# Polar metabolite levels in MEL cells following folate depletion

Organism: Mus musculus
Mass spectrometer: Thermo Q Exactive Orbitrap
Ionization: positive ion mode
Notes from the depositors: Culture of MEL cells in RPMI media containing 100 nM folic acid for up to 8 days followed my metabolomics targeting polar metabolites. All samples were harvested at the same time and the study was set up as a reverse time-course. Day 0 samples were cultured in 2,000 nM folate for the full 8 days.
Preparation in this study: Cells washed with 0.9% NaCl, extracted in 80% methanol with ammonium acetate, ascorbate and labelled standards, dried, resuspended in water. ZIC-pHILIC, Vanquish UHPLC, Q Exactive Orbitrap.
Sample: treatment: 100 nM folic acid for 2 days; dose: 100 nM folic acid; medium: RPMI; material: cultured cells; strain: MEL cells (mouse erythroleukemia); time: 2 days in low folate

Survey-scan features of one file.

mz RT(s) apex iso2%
302.305 129 3.1e5 -
252.144 129 3.0e5 -
190.089 129 2.9e5 -
223.154 129 2.1e5 -
838.556 129 1.9e5 -
299.277 129 1.8e5 -
372.259 129 1.6e5 -
819.607 129 1.5e5 -
484.302 129 1.5e5 -
327.201 129 1.3e5 -
314.268 129 1.3e5 -
470.383 129 1.2e5 -
444.331 129 9.9e4 -
275.232 129 6.9e5 -
316.284 129 6.1e5 -
266.222 129 3.6e5 -
526.258 129 2.8e5 -
321.147 129 1.5e5 -
245.186 130 6.9e5 -
230.175 130 6.4e5 -
210.133 130 3.2e5 -
238.165 130 3.0e5 -
528.273 130 2.4e5 -
437.242 130 2.1e5 -
260.185 130 1.6e5 -
490.286 130 1.6e5 -
302.268 130 1.5e5 -
281.095 130 1.4e5 -
265.097 130 1.4e5 -
286.212 130 1.2e5 -
342.263 130 9.4e4 -
218.084 132 8.0e5 -
219.112 132 7.8e5 -
283.174 132 7.0e5 -
156.138 132 5.1e5 -
229.154 132 4.6e5 -
142.122 132 4.4e5 -
261.217 132 4.0e5 -
202.086 132 3.9e5 -
328.232 132 3.3e5 -
254.247 132 2.5e5 -
799.668 132 2.4e5 -
274.165 132 2.3e5 -
195.977 132 2.3e5 -
255.120 132 2.2e5 -
776.641 132 2.2e5 -
374.170 132 2.0e5 -
344.206 132 2.0e5 -
324.201 132 1.9e5 -
279.149 132 1.9e5 -
303.227 132 1.8e5 -
740.556 132 1.8e5 -
443.232 132 1.7e5 -
315.263 132 1.7e5 -
371.180 132 1.6e5 -
265.154 132 1.6e5 -
362.253 132 1.5e5 -
358.233 132 1.5e5 -
288.126 132 1.4e5 -
405.270 132 1.4e5 -
313.175 132 1.2e5 -
288.180 132 1.2e5 -
320.206 132 1.2e5 -
400.243 132 1.1e5 -
279.137 132 1.0e5 -
342.238 132 1.0e5 -
266.159 132 1.0e5 -
378.239 132 2.0e5 -
446.259 132 1.8e5 -
490.257 132 1.8e5 -
419.228 132 1.6e5 -
488.242 132 1.4e5 -
315.143 132 1.0e5 -
361.244 133 4.6e5 -
231.170 133 4.3e5 -
316.186 133 3.2e5 -
287.232 133 2.5e5 -
263.138 133 2.3e5 -
279.076 133 2.2e5 -
230.139 133 2.0e5 -
140.118 133 1.8e5 -
402.233 133 1.8e5 -
290.207 133 1.8e5 -
717.524 133 1.6e5 -
91.743 133 1.6e5 -
232.154 133 1.4e5 -
136.076 133 1.3e5 -
442.219 133 1.2e5 -
465.376 133 1.1e5 -
308.206 133 1.0e5 -
285.290 133 1.0e5 -
352.224 133 9.0e4 -
328.222 133 7.5e4 -
73.076 134 7.6e5 -
126.102 134 4.1e5 -
87.092 134 3.8e5 -
125.082 134 2.0e5 -
125.107 134 1.9e5 -
254.160 134 1.8e5 -
83.060 134 1.5e5 -
259.165 134 1.3e5 -
288.156 134 1.1e5 -
726.504 134 1.1e5 -
257.151 134 1.1e5 -
691.509 134 1.0e5 -
128.107 136 4.1e5 -
751.544 136 1.5e5 -
664.460 136 1.4e5 -
186.112 136 1.4e5 -
837.616 136 1.3e5 -
84.509 137 7.8e5 -
369.351 137 1.9e5 -
815.690 137 1.8e5 -
728.557 137 1.8e5 -
770.508 137 1.7e5 -
771.570 137 1.6e5 -
97.991 137 1.5e5 -
753.559 137 1.4e5 -
818.603 137 1.3e5 -
79.841 137 1.3e5 -
842.660 137 1.3e5 -
706.571 137 1.2e5 -
82.731 137 1.0e5 -
483.200 137 7.6e4 -
303.308 137 7.6e4 -
318.157 137 7.4e4 -
313.143 139 1.9e5 -
227.175 139 1.7e5 -
680.479 139 1.6e5 -
729.590 139 1.0e5 -
370.355 139 8.6e4 -
257.152 139 8.5e4 -
177.112 140 4.1e5 -
838.627 140 1.5e5 -
754.571 140 1.4e5 -
146.165 140 1.1e5 -
627.533 140 1.0e5 -
75.100 140 9.9e4 -
290.123 140 7.3e4 -
360.362 140 5.7e5 -
241.183 142 4.6e5 -
100.076 142 2.4e5 -
798.538 142 1.9e5 -
761.618 142 1.6e5 -
174.112 142 1.2e5 -
90.091 142 1.1e5 -
87.175 142 9.9e4 -
736.575 142 9.4e4 -
528.258 142 8.6e4 -
361.365 143 2.2e5 -
648.628 143 1.8e5 -
250.050 143 1.3e5 -
251.981 143 8.2e4 -
286.117 143 8.2e4 -
533.386 143 7.2e4 -
318.300 143 1.8e5 -
195.114 145 1.7e5 -
183.092 145 1.6e5 -
204.123 145 1.1e5 -
155.106 145 9.6e4 -
186.058 146 3.2e5 -
762.527 146 1.1e5 -
153.113 146 7.0e4 -
261.036 146 1.3e5 -
160.076 147 5.9e5 -
215.978 147 5.7e5 -
301.118 147 3.0e5 -
663.453 147 1.9e5 -
96.081 147 1.9e5 -
334.294 147 1.6e5 -
233.004 147 1.2e5 -
167.081 147 1.2e5 -
400.243 147 7.5e4 -
228.123 147 7.1e4 -
82.732 147 7.0e4 -
204.069 149 2.7e5 -
339.264 149 2.5e5 -
82.956 149 2.0e5 -
217.191 149 1.6e5 -
241.154 149 1.2e5 -
154.134 149 1.1e5 -
112.095 149 1.1e5 -
124.076 149 9.2e4 -
171.185 149 8.7e4 -
170.109 149 8.4e4 -
157.170 149 7.9e4 -
334.310 149 7.1e4 -
274.201 149 7.0e4 -
87.175 149 6.8e4 -
172.097 150 3.0e5 -
182.092 150 2.8e5 -
346.310 150 1.4e5 -
136.021 150 1.2e5 -
290.268 150 1.0e5 -
257.152 150 9.9e4 -
83.067 150 8.0e4 -
305.171 150 7.4e4 -
181.026 152 8.6e5 -
226.083 152 8.6e5 -
675.542 152 1.0e5 -
272.294 152 1.0e5 -
246.206 152 9.1e4 -
216.196 152 8.1e4 -
314.268 152 6.8e4 -
198.052 153 4.2e5 -
131.118 153 9.7e4 -
254.115 153 8.8e4 -
199.086 155 1.7e5 -
743.540 155 9.6e4 -
274.165 155 6.8e4 -
169.076 156 3.9e5 -
98.071 156 3.3e5 -
137.082 156 2.1e5 -
138.091 156 1.7e5 -
334.338 156 1.6e5 -
254.159 156 1.5e5 -
129.102 156 1.4e5 -
166.097 156 1.2e5 -
311.148 156 1.2e5 -
211.180 156 1.1e5 -
78.956 156 8.3e4 -
360.977 156 7.0e4 -
360.310 156 6.8e4 -
116.107 158 1.5e5 -
312.325 158 1.2e5 -
245.222 158 1.2e5 -
156.138 158 9.5e4 -
116.126 158 9.4e4 -
85.076 159 4.7e5 -
173.078 159 3.2e5 -
664.460 159 1.6e5 -
647.457 159 1.1e5 -
146.165 159 8.8e4 -
84.396 159 8.5e4 -
89.060 161 5.9e5 -
158.117 161 1.4e5 -
156.102 161 1.1e5 -
183.168 161 9.4e4 -
284.294 161 7.8e4 -
275.258 161 7.3e4 -
170.045 162 9.1e5 -
133.086 162 3.3e5 -
159.082 162 1.9e5 -
305.303 162 1.3e5 -
904.589 162 1.1e5 -
700.526 162 8.7e4 -
248.222 162 8.2e4 -
279.137 162 7.9e4 -
356.066 162 7.5e4 -
371.326 162 7.3e4 -
275.232 162 7.1e4 -
136.062 163 1.9e5 -
274.131 163 1.6e5 -
145.097 163 1.5e5 -
214.253 163 1.3e5 -
728.557 163 1.1e5 -
98.096 163 1.0e5 -
258.170 163 9.9e4 -
112.076 163 9.5e4 -
91.743 163 9.2e4 -
689.558 163 9.1e4 -
838.556 163 8.8e4 -
702.505 163 8.6e4 -
297.102 163 7.9e4 -
188.055 165 6.3e5 -
162.058 165 4.2e5 -
74.060 165 2.1e5 -
259.238 165 1.7e5 -
170.096 165 1.6e5 -
448.363 165 1.4e5 -
206.139 165 1.3e5 -
620.436 165 1.3e5 -
308.133 165 1.2e5 -
820.619 165 1.1e5 -
84.396 165 1.0e5 -
815.691 165 1.0e5 -
810.526 165 9.2e4 -
837.616 165 9.1e4 -
116.070 165 8.5e4 -
257.151 165 8.1e4 -
131.081 166 5.5e5 -
244.263 166 2.4e5 -
70.065 166 1.7e5 -
168.113 166 1.3e5 -
176.139 166 1.3e5 -
791.540 166 9.0e4 -
181.108 166 8.7e4 -
429.279 166 7.9e4 -
368.425 166 7.7e4 -
296.098 168 6.3e5 -
309.086 168 1.5e5 -
576.410 168 1.2e5 -
336.165 168 1.1e5 -
98.071 168 1.0e5 -
211.119 169 1.1e5 -
127.123 169 9.5e4 -
253.191 169 7.6e4 -
235.117 172 3.8e5 -
252.144 172 3.4e5 -
206.066 172 2.4e5 -
217.154 172 9.9e4 -
187.108 172 9.1e4 -
284.294 172 8.8e4 -
156.138 172 8.7e4 -
139.050 172 8.4e4 -
151.012 172 8.3e4 -
310.310 172 8.2e4 -
461.273 172 7.9e4 -
87.511 172 7.8e4 -
211.180 172 7.8e4 -
778.536 172 7.1e4 -
295.165 172 6.9e4 -
217.107 174 5.7e5 -
152.070 174 1.3e5 -
348.326 174 1.2e5 -
250.051 174 1.1e5 -
228.232 174 1.1e5 -
731.605 174 9.6e4 -
173.081 174 9.4e4 -
81.506 174 9.2e4 -
725.530 174 8.5e4 -
155.118 174 8.5e4 -
284.331 174 7.8e4 -
798.539 174 7.4e4 -
131.162 174 7.3e4 -
98.096 174 7.3e4 -
262.165 174 7.0e4 -
257.099 175 7.7e4 -
112.095 177 1.1e5 -
208.154 177 9.7e4 -
83.060 178 2.1e5 -
142.123 178 1.1e5 -
314.180 178 8.2e4 -
167.129 178 7.6e4 -
141.102 178 7.6e4 -
304.299 179 5.9e5 -
125.082 179 3.2e5 -
137.082 179 3.2e5 -
140.082 179 3.1e5 -
122.071 179 2.4e5 -
123.050 179 2.4e5 -
154.097 179 2.3e5 -
163.098 179 1.8e5 -
286.310 179 1.4e5 -
138.102 179 1.2e5 -
758.603 179 1.2e5 -
157.097 179 1.1e5 -
356.279 179 1.0e5 -
305.243 179 9.1e4 -
798.633 179 8.4e4 -
570.457 179 8.1e4 -
155.107 179 8.1e4 -
748.524 179 7.9e4 -
163.133 179 7.6e4 -
191.060 181 4.0e5 -
123.018 181 1.2e5 -
232.118 181 8.6e4 -
150.112 181 8.5e4 -
152.118 181 8.3e4 -
78.956 181 7.4e4 -
275.105 181 2.4e5 -
178.122 182 4.0e5 -
176.037 182 2.6e5 -
189.049 182 2.1e5 -
320.163 182 1.3e5 -
75.100 182 1.2e5 -
129.102 182 1.0e5 -
247.166 182 9.3e4 -
124.052 184 4.8e5 -
129.075 184 4.1e5 -
174.055 184 2.0e5 -
192.069 184 1.2e5 -
204.087 184 9.9e4 -
79.041 184 9.7e4 -
91.743 184 8.6e4 -
311.269 184 8.2e4 -
198.112 184 8.2e4 -
462.190 184 7.2e4 -
98.096 184 7.1e4 -
167.093 185 5.8e5 -
171.185 185 1.4e5 -
450.226 185 9.1e4 -
143.039 185 8.0e4 -
246.134 185 7.9e4 -
148.025 185 7.2e4 -
155.118 185 7.2e4 -
252.109 187 1.1e5 -
268.175 188 8.0e5 -
223.117 188 1.7e5 -
246.170 188 1.7e5 -
245.099 188 1.2e5 -
84.285 188 7.0e4 -
188.128 190 1.6e5 -
357.059 190 1.4e5 -
252.090 190 9.0e4 -
70.065 190 7.2e4 -
97.076 191 1.8e5 -
127.086 191 1.7e5 -
250.093 193 1.0e5 -
148.097 194 5.1e5 -
